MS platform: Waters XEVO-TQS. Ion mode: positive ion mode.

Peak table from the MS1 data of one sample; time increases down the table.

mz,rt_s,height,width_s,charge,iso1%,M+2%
120.598,178,2.8e6,13,-,-,-
216.477,178,2.5e6,7,-,-,-
176.282,178,2.0e6,10,-,-,-
161.561,178,1.9e6,13,-,-,-
177.370,178,1.7e6,9,-,-,-
203.228,179,3.0e6,35,-,-,-
191.643,179,3.0e6,55,-,-,-
139.095,179,2.4e6,22,-,-,-
146.392,179,2.3e6,24,-,-,-
132.055,179,1.9e6,11,-,-,-
149.464,180,3.0e6,14,-,-,-
256.801,180,2.2e6,14,-,-,-
161.817,180,1.7e6,8,-,-,-
202.652,181,3.3e6,23,-,-,-
191.707,181,2.8e6,105,-,-,-
191.899,181,2.8e6,25,-,-,-
137.943,181,2.6e6,19,-,-,-
124.694,181,2.2e6,12,-,-,-
177.946,181,2.1e6,34,-,-,-
110.677,181,2.1e6,13,-,-,-
139.223,181,1.8e6,5,-,-,-
128.662,181,1.5e6,10,-,-,-
203.164,182,2.7e6,57,-,-,-
130.262,182,2.7e6,18,-,-,-
217.181,182,2.7e6,18,-,-,-
129.814,182,2.7e6,25,-,-,-
181.146,182,2.3e6,30,-,-,-
256.417,182,2.1e6,14,-,-,-
163.993,182,2.0e6,10,-,-,-
180.314,182,1.9e6,8,-,-,-
194.972,182,1.8e6,12,-,-,-
142.487,182,1.7e6,8,-,-,-
184.091,182,1.6e6,9,-,-,-
129.558,182,1.4e6,13,-,-,-
115.925,182,1.4e6,13,-,-,-
129.750,183,2.5e6,35,-,-,-
110.933,183,2.2e6,18,-,-,-
121.942,183,2.1e6,24,-,-,-
163.353,183,2.1e6,10,-,-,-
138.455,183,2.0e6,24,-,-,-
131.735,183,1.9e6,18,-,-,-
124.822,183,1.6e6,10,-,-,-
120.534,183,1.4e6,7,-,-,-
133.143,184,2.9e6,42,-,-,-
121.750,184,2.5e6,30,-,-,-
129.878,184,2.5e6,9,-,-,-
142.743,184,2.4e6,42,-,-,-
142.679,184,2.3e6,15,-,-,-
184.027,184,2.0e6,15,-,-,-
217.245,184,1.8e6,10,-,-,-
118.998,184,1.6e6,5,-,-,-
175.962,185,3.7e6,30,-,-,-
227.294,185,3.4e6,62,-,-,-
387.691,185,3.2e6,30,-,-,-
181.018,185,3.0e6,84,-,-,-
217.117,185,2.9e6,36,-,-,-
344.296,185,2.8e6,8,-,-,-
119.510,185,2.7e6,10,-,-,-
176.218,185,2.5e6,11,-,-,-
111.061,185,2.3e6,66,-,-,-
74.386,185,2.2e6,33,-,-,-
189.083,185,1.7e6,11,-,-,-
132.439,186,3.7e6,12,-,-,-
191.771,186,3.0e6,46,-,-,-
162.137,186,2.0e6,9,-,-,-
217.629,186,1.7e6,13,-,-,-
217.885,186,1.5e6,13,-,-,-
175.898,187,3.5e6,23,-,-,-
137.687,187,2.5e6,53,-,-,-
183.707,187,2.4e6,9,-,-,-
193.115,187,1.5e6,14,-,-,-
203.036,188,2.8e6,32,-,-,-
216.861,188,2.8e6,48,-,-,-
122.070,188,2.7e6,21,-,-,-
180.506,188,2.4e6,8,-,-,-
138.647,188,2.3e6,86,-,-,-
173.466,188,2.1e6,31,-,-,-
111.189,188,1.9e6,24,-,-,-
238.687,189,2.1e6,8,-,-,-
130.006,189,2.0e6,23,-,-,-
138.519,189,1.8e6,12,-,-,-
148.312,190,2.4e6,18,-,-,-
177.946,190,2.2e6,11,-,-,-
189.787,190,2.1e6,15,-,-,-
178.202,190,2.1e6,9,-,-,-
159.321,190,1.9e6,6,-,-,-
216.605,191,2.5e6,10,-,-,-
227.422,191,2.2e6,18,-,-,-
139.671,191,1.8e6,9,-,-,-
124.950,191,1.8e6,7,-,-,-
218.333,191,1.7e6,6,-,-,-
184.155,192,2.9e6,7,-,-,-
120.662,192,2.4e6,46,-,-,-
256.545,192,2.0e6,12,-,-,-
142.935,192,1.9e6,9,-,-,-
344.168,192,1.4e6,9,-,-,-
138.775,193,2.7e6,55,-,-,-
173.658,193,2.6e6,19,-,-,-
121.814,193,2.2e6,23,-,-,-
278.434,193,2.2e6,31,-,-,-
127.574,193,2.0e6,19,-,-,-
272.930,193,1.6e6,13,-,-,-
121.622,194,2.8e6,14,-,-,-
129.942,194,2.6e6,9,-,-,-
175.514,194,2.3e6,20,-,-,-
150.296,194,2.1e6,14,-,-,-
177.626,194,2.1e6,7,-,-,-
142.615,194,1.7e6,4,-,-,-
124.886,194,1.6e6,11,-,-,-
138.903,196,3.3e6,99,-,-,-
202.460,196,2.5e6,10,-,-,-
142.551,196,2.5e6,13,-,-,-
143.063,196,2.4e6,15,-,-,-
184.091,196,2.2e6,7,-,-,-
202.652,196,1.9e6,22,-,-,-
133.207,196,1.8e6,10,-,-,-
202.588,197,2.8e6,36,-,-,-
162.329,197,2.4e6,19,-,-,-
110.741,197,2.4e6,16,-,-,-
192.219,197,2.0e6,14,-,-,-
164.185,197,1.8e6,9,-,-,-
203.100,198,3.6e6,36,-,-,-
388.267,198,3.2e6,49,-,-,-
387.563,198,3.0e6,25,-,-,-
191.643,198,2.9e6,26,-,-,-
216.989,198,2.5e6,13,-,-,-
180.634,198,2.4e6,22,-,-,-
137.879,198,2.4e6,30,-,-,-
142.871,198,2.3e6,49,-,-,-
122.134,198,2.2e6,25,-,-,-
143.127,198,2.1e6,12,-,-,-
180.378,198,2.1e6,8,-,-,-
177.818,198,1.9e6,11,-,-,-
110.613,198,1.9e6,10,-,-,-
138.391,198,1.7e6,9,-,-,-
387.819,199,3.1e6,21,-,-,-
189.147,199,2.5e6,7,-,-,-
161.369,199,2.2e6,14,-,-,-
149.336,199,2.2e6,14,-,-,-
161.625,199,2.0e6,18,-,-,-
142.487,199,1.7e6,6,-,-,-
138.199,199,1.5e6,9,-,-,-
175.450,200,3.8e6,53,-,-,-
191.387,200,2.3e6,29,-,-,-
202.524,200,2.2e6,21,-,-,-
282.979,200,2.2e6,8,-,-,-
121.046,200,2.1e6,8,-,-,-
119.446,200,2.1e6,9,-,-,-
189.915,200,2.0e6,16,-,-,-
164.121,200,1.7e6,8,-,-,-
217.245,200,1.6e6,10,-,-,-
159.897,200,1.4e6,9,-,-,-
202.396,201,2.7e6,9,-,-,-
138.135,201,2.7e6,13,-,-,-
191.579,201,2.4e6,9,-,-,-
137.751,201,2.3e6,24,-,-,-
194.780,201,1.6e6,13,-,-,-
226.590,202,2.9e6,77,-,-,-
279.266,202,2.8e6,26,-,-,-
137.559,202,2.4e6,24,-,-,-
161.497,202,2.3e6,7,-,-,-
177.690,202,2.1e6,18,-,-,-
193.179,203,3.2e6,9,-,-,-
191.771,203,2.9e6,20,-,-,-
121.814,203,2.4e6,15,-,-,-
142.679,203,2.3e6,16,-,-,-
122.198,203,2.0e6,17,-,-,-
256.993,203,1.6e6,6,-,-,-
388.075,204,3.8e6,33,-,-,-
387.947,204,3.1e6,29,-,-,-
388.139,204,3.0e6,38,-,-,-
256.737,204,2.7e6,50,-,-,-
137.943,204,2.2e6,8,-,-,-
190.171,204,1.8e6,16,-,-,-
138.519,204,1.7e6,12,-,-,-
139.095,205,3.5e6,20,-,-,-
120.790,205,3.1e6,36,-,-,-
256.609,205,2.4e6,14,-,-,-
256.481,206,2.5e6,18,-,-,-
120.598,206,2.3e6,27,-,-,-
256.929,206,2.1e6,34,-,-,-
192.987,206,1.6e6,12,-,-,-
217.053,207,2.6e6,21,-,-,-
135.191,207,2.4e6,8,-,-,-
133.911,207,2.4e6,10,-,-,-
256.673,207,2.3e6,15,-,-,-
388.459,207,2.0e6,13,-,-,-
121.750,207,1.9e6,18,-,-,-
121.110,208,2.5e6,21,-,-,-
139.031,208,2.5e6,43,-,-,-
160.025,208,2.3e6,11,-,-,-
110.869,208,2.2e6,9,-,-,-
111.125,208,2.1e6,12,-,-,-
121.622,208,2.1e6,9,-,-,-
256.417,208,2.1e6,12,-,-,-
179.034,208,1.6e6,14,-,-,-
194.972,208,1.5e6,5,-,-,-
194.716,209,2.9e6,7,-,-,-
227.358,209,2.4e6,9,-,-,-
174.234,209,2.3e6,46,-,-,-
206.877,209,2.0e6,9,-,-,-
159.449,209,1.9e6,9,-,-,-
174.170,210,3.4e6,68,-,-,-
189.851,210,2.8e6,30,-,-,-
162.073,210,2.6e6,17,-,-,-
163.673,210,2.6e6,16,-,-,-
129.942,210,2.4e6,15,-,-,-
129.878,210,2.3e6,30,-,-,-
178.010,210,1.7e6,7,-,-,-
216.797,211,3.4e6,12,-,-,-
181.146,211,2.9e6,34,-,-,-
190.299,211,2.7e6,32,-,-,-
127.574,211,2.7e6,16,-,-,-
138.775,211,2.6e6,14,-,-,-
120.982,211,2.5e6,20,-,-,-
149.464,211,2.2e6,22,-,-,-
119.766,212,3.5e6,82,-,-,-
128.086,212,3.4e6,69,-,-,-
111.061,212,1.9e6,12,-,-,-
133.783,212,1.9e6,7,-,-,-
159.385,212,1.8e6,8,-,-,-
202.844,213,2.8e6,14,-,-,-
183.963,213,2.5e6,38,-,-,-
142.935,213,2.3e6,14,-,-,-
256.609,213,1.9e6,7,-,-,-
189.403,213,1.7e6,11,-,-,-
138.071,214,2.9e6,12,-,-,-
218.333,214,2.9e6,39,-,-,-
127.638,214,2.8e6,44,-,-,-
120.214,214,2.7e6,35,-,-,-
132.439,214,2.5e6,9,-,-,-
147.352,214,2.1e6,7,-,-,-
191.323,215,2.7e6,61,-,-,-
148.312,215,2.5e6,16,-,-,-
137.623,215,2.5e6,23,-,-,-
139.159,215,2.3e6,50,-,-,-
128.790,215,2.2e6,14,-,-,-
163.993,215,2.1e6,13,-,-,-
119.510,215,2.1e6,8,-,-,-
143.063,215,1.9e6,7,-,-,-
160.153,215,1.8e6,15,-,-,-
122.006,216,2.8e6,46,-,-,-
150.232,216,2.8e6,13,-,-,-
189.019,216,2.6e6,5,-,-,-
190.043,216,2.2e6,28,-,-,-
189.147,216,2.0e6,9,-,-,-
183.707,216,2.0e6,6,-,-,-
125.078,216,1.9e6,9,-,-,-
142.615,216,1.8e6,4,-,-,-
137.815,217,2.3e6,9,-,-,-
129.814,217,2.2e6,8,-,-,-
128.342,217,2.1e6,16,-,-,-
142.871,217,2.0e6,19,-,-,-
138.455,217,1.9e6,14,-,-,-
137.687,217,1.8e6,12,-,-,-
256.993,218,3.6e6,6,-,-,-
189.787,218,2.3e6,15,-,-,-
159.833,218,2.2e6,22,-,-,-
133.207,218,2.1e6,18,-,-,-
142.551,218,1.8e6,9,-,-,-
130.070,218,1.7e6,10,-,-,-
175.834,219,3.3e6,167,-,-,-
195.100,219,2.8e6,16,-,-,-
139.671,219,2.7e6,8,-,-,-
120.726,219,2.4e6,27,-,-,-
127.510,219,2.1e6,8,-,-,-
177.562,219,1.7e6,9,-,-,-
173.658,220,3.2e6,22,-,-,-
138.007,220,2.9e6,28,-,-,-
202.716,220,2.6e6,28,-,-,-
138.519,220,2.3e6,5,-,-,-
189.979,220,2.2e6,35,-,-,-
120.662,220,2.1e6,11,-,-,-
164.057,220,2.0e6,11,-,-,-
194.908,220,2.0e6,8,-,-,-
177.370,220,1.9e6,39,-,-,-
163.801,220,1.8e6,9,-,-,-
129.750,220,1.8e6,8,-,-,-
192.155,221,2.4e6,7,-,-,-
216.541,221,2.3e6,13,-,-,-
119.574,221,2.3e6,68,-,-,-
234.783,221,2.2e6,7,-,-,-
139.287,221,1.9e6,10,-,-,-
111.189,221,1.8e6,5,-,-,-
192.091,222,2.9e6,57,-,-,-
174.234,222,2.8e6,19,-,-,-
219.294,222,2.1e6,12,-,-,-
159.321,222,1.9e6,19,-,-,-
137.559,222,1.8e6,8,-,-,-
194.844,222,1.7e6,11,-,-,-
142.935,222,1.7e6,9,-,-,-
178.138,222,1.6e6,7,-,-,-
192.027,223,2.9e6,43,-,-,-
111.061,223,2.1e6,14,-,-,-
159.641,223,1.9e6,5,-,-,-
432.431,224,3.5e6,22,-,-,-
432.495,224,2.7e6,16,-,-,-
119.446,224,2.2e6,12,-,-,-
175.514,224,2.2e6,46,-,-,-
142.679,224,2.0e6,15,-,-,-
120.278,224,1.9e6,11,-,-,-
121.686,225,2.9e6,32,-,-,-
143.063,225,2.7e6,4,-,-,-
120.982,225,2.4e6,16,-,-,-
111.125,225,2.1e6,11,-,-,-
256.545,226,3.1e6,14,-,-,-
139.031,226,2.5e6,32,-,-,-
432.559,226,1.7e6,11,-,-,-
110.933,226,1.6e6,9,-,-,-
191.899,227,3.4e6,54,-,-,-
191.771,227,2.9e6,31,-,-,-
137.751,227,1.9e6,6,-,-,-
163.481,227,1.9e6,9,-,-,-
164.121,228,2.3e6,23,-,-,-
279.266,228,2.1e6,13,-,-,-
257.057,228,2.1e6,8,-,-,-
143.127,228,2.1e6,8,-,-,-
162.073,229,2.6e6,6,-,-,-
138.775,229,2.6e6,31,-,-,-
138.519,229,2.3e6,10,-,-,-
142.551,229,2.3e6,7,-,-,-
189.787,229,2.1e6,12,-,-,-
217.757,229,2.0e6,6,-,-,-
162.009,229,1.9e6,8,-,-,-
127.830,230,3.8e6,31,-,-,-
128.214,230,3.2e6,120,-,-,-
194.780,230,2.8e6,4,-,-,-
388.139,230,2.7e6,18,-,-,-
226.526,230,2.6e6,29,-,-,-
256.353,230,2.1e6,11,-,-,-
202.588,231,3.1e6,29,-,-,-
121.814,231,2.9e6,42,-,-,-
195.100,231,2.8e6,14,-,-,-
132.567,231,2.6e6,27,-,-,-
138.135,231,2.6e6,12,-,-,-
164.185,231,2.4e6,12,-,-,-
184.027,231,2.1e6,29,-,-,-
203.164,232,2.9e6,12,-,-,-
110.997,232,2.7e6,14,-,-,-
129.814,232,2.0e6,5,-,-,-
191.387,232,2.0e6,7,-,-,-
130.070,232,1.9e6,11,-,-,-
124.950,232,1.9e6,14,-,-,-
131.991,232,1.8e6,8,-,-,-
127.894,233,3.5e6,37,-,-,-
227.358,233,2.6e6,22,-,-,-
120.790,233,2.4e6,13,-,-,-
124.886,233,2.4e6,18,-,-,-
119.510,233,2.2e6,34,-,-,-
130.198,233,1.9e6,9,-,-,-
134.679,234,2.8e6,56,-,-,-
120.534,234,2.6e6,13,-,-,-
142.935,234,2.5e6,5,-,-,-
176.282,235,2.6e6,11,-,-,-
159.385,235,2.4e6,21,-,-,-
137.559,235,2.4e6,7,-,-,-
272.802,235,2.2e6,18,-,-,-
131.671,235,2.1e6,19,-,-,-
142.743,235,2.1e6,14,-,-,-
98.324,235,2.1e6,19,-,-,-
188.827,235,1.7e6,8,-,-,-
203.036,236,3.6e6,19,-,-,-
121.750,236,2.9e6,40,-,-,-
139.927,236,2.5e6,10,-,-,-
135.063,236,2.5e6,25,-,-,-
127.574,236,2.5e6,11,-,-,-
189.915,236,2.3e6,48,-,-,-
137.687,236,2.2e6,6,-,-,-
181.723,236,1.9e6,10,-,-,-
121.046,237,3.2e6,52,-,-,-
217.117,237,3.0e6,20,-,-,-
120.726,237,2.2e6,25,-,-,-
161.945,237,2.2e6,12,-,-,-
110.805,237,2.0e6,9,-,-,-
202.844,237,2.0e6,11,-,-,-
161.625,237,1.5e6,6,-,-,-
173.722,238,3.2e6,102,-,-,-
226.590,238,2.9e6,13,-,-,-
142.807,238,2.3e6,31,-,-,-
178.714,238,2.2e6,5,-,-,-
137.495,238,2.1e6,10,-,-,-
177.946,238,1.8e6,9,-,-,-
125.078,238,1.6e6,13,-,-,-
227.294,239,2.7e6,74,-,-,-
128.342,239,2.7e6,17,-,-,-
256.929,239,2.6e6,8,-,-,-
166.873,239,2.4e6,17,-,-,-
129.686,239,2.3e6,18,-,-,-
161.305,240,3.2e6,58,-,-,-
164.121,240,2.8e6,10,-,-,-
192.091,240,2.8e6,12,-,-,-
163.673,240,2.7e6,14,-,-,-
256.865,240,2.6e6,68,-,-,-
149.464,240,2.5e6,5,-,-,-
180.442,240,2.3e6,23,-,-,-
120.278,240,2.1e6,6,-,-,-
129.622,240,1.8e6,15,-,-,-
163.545,241,2.7e6,30,-,-,-
194.716,241,2.6e6,17,-,-,-
189.659,241,2.5e6,12,-,-,-
